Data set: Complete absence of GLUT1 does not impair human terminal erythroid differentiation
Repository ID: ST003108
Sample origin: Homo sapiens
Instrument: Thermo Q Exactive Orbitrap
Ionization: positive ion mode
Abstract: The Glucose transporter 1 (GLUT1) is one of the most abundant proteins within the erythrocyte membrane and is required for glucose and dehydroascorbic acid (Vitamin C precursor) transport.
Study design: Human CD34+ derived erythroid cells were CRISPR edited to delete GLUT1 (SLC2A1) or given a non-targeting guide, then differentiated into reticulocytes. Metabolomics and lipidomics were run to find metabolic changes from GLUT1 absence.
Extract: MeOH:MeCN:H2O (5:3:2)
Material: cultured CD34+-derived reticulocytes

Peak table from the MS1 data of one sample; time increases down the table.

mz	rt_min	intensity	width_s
424.3627	2.31	1.4e4	2
313.2345	2.32	8.2e4	3
357.2606	2.32	4.8e4	2
291.2525	2.32	2.8e4	2
87.0560	2.32	2.3e4	28
336.3104	2.32	2.0e4	2
695.4119	2.32	2.0e4	5
352.3053	2.32	1.7e4	2
73.0724	2.32	1.3e4	15
321.3148	2.32	8.0e3	2
132.0768	2.32	7.4e3	7
137.1073	2.32	6.7e3	8
269.2083	2.33	1.1e5	2
226.9512	2.33	4.0e4	15
553.3890	2.33	1.2e4	4
850.5516	2.33	1.2e4	41
135.0028	2.33	1.2e4	33
103.0870	2.33	1.2e4	36
478.2924	2.33	1.1e4	3
100.0874	2.33	8.7e3	4
178.1225	2.33	8.2e3	10
113.0906	2.33	8.1e3	9
218.9195	2.33	7.5e3	6
328.3205	2.34	9.0e4	3
425.3383	2.34	5.4e4	3
403.3567	2.34	4.5e4	3
283.2628	2.34	4.3e4	3
158.9640	2.34	3.1e4	16
380.2555	2.34	2.7e4	19
216.9225	2.34	2.3e4	12
265.2522	2.34	1.5e4	2
448.4143	2.34	1.5e4	2
385.3460	2.34	1.3e4	4
762.5048	2.34	1.2e4	12
737.4932	2.34	1.0e4	5
436.3415	2.34	1.0e4	8
755.5375	2.34	9.2e3	8
833.6476	2.34	9.0e3	19
819.5651	2.34	8.4e3	5
393.2974	2.34	8.3e3	8
274.2737	2.34	8.3e3	7
118.0654	2.34	6.0e3	5
321.2396	2.34	4.3e4	4
281.2471	2.34	3.8e4	3
299.2577	2.34	2.6e4	3
796.5213	2.34	1.0e4	9
107.9672	2.34	7.1e3	3
208.1555	2.34	6.3e3	4
425.2138	2.35	5.0e4	2
89.0716	2.35	8.7e3	7
93.0453	2.35	8.7e3	4
73.0768	2.35	7.0e3	5
128.0819	2.35	6.9e3	5
711.4071	2.36	3.1e4	2
283.2240	2.36	2.9e4	3
736.4902	2.36	2.3e4	6
575.5138	2.36	1.3e4	4
130.0975	2.36	8.6e3	5
769.5913	2.36	7.7e3	11
637.4929	2.37	2.5e5	2
659.4749	2.37	1.3e5	2
682.5507	2.37	7.8e4	2
780.5877	2.37	4.8e4	48
84.0815	2.37	1.9e4	55
97.0402	2.37	1.1e4	16
559.5166	2.37	9.5e3	6
399.2711	2.37	8.3e3	3
108.0812	2.37	7.6e3	9
773.5254	2.37	7.1e3	4
136.0505	2.37	6.4e3	4
401.3409	2.38	1.4e5	3
383.3302	2.38	1.2e4	4
814.5338	2.38	1.0e4	9
185.1147	2.38	9.9e3	13
166.1338	2.39	6.4e3	5
481.3477	2.40	1.6e4	11
716.4466	2.40	9.1e3	3
790.6212	2.40	8.2e3	5
195.1227	2.40	7.4e3	3
557.5034	2.40	2.8e4	5
503.3551	2.40	1.5e4	2
772.6168	2.40	1.4e4	6
398.8418	2.40	1.2e4	41
375.2503	2.40	9.6e3	2
344.2886	2.40	9.3e3	4
133.0635	2.40	8.5e3	5
184.9854	2.40	8.2e3	11
819.6028	2.40	7.8e3	6
501.0858	2.41	2.5e5	2
281.0507	2.41	2.4e5	2
167.0553	2.41	2.2e5	2
298.0810	2.41	2.2e5	2
224.0630	2.41	1.7e5	2
299.0787	2.41	1.6e5	2
322.0772	2.41	9.8e4	2
355.0694	2.41	8.8e4	2
248.0586	2.41	8.5e4	2
241.0739	2.41	5.6e4	1
207.0330	2.41	5.5e4	2
150.0444	2.41	5.0e4	2
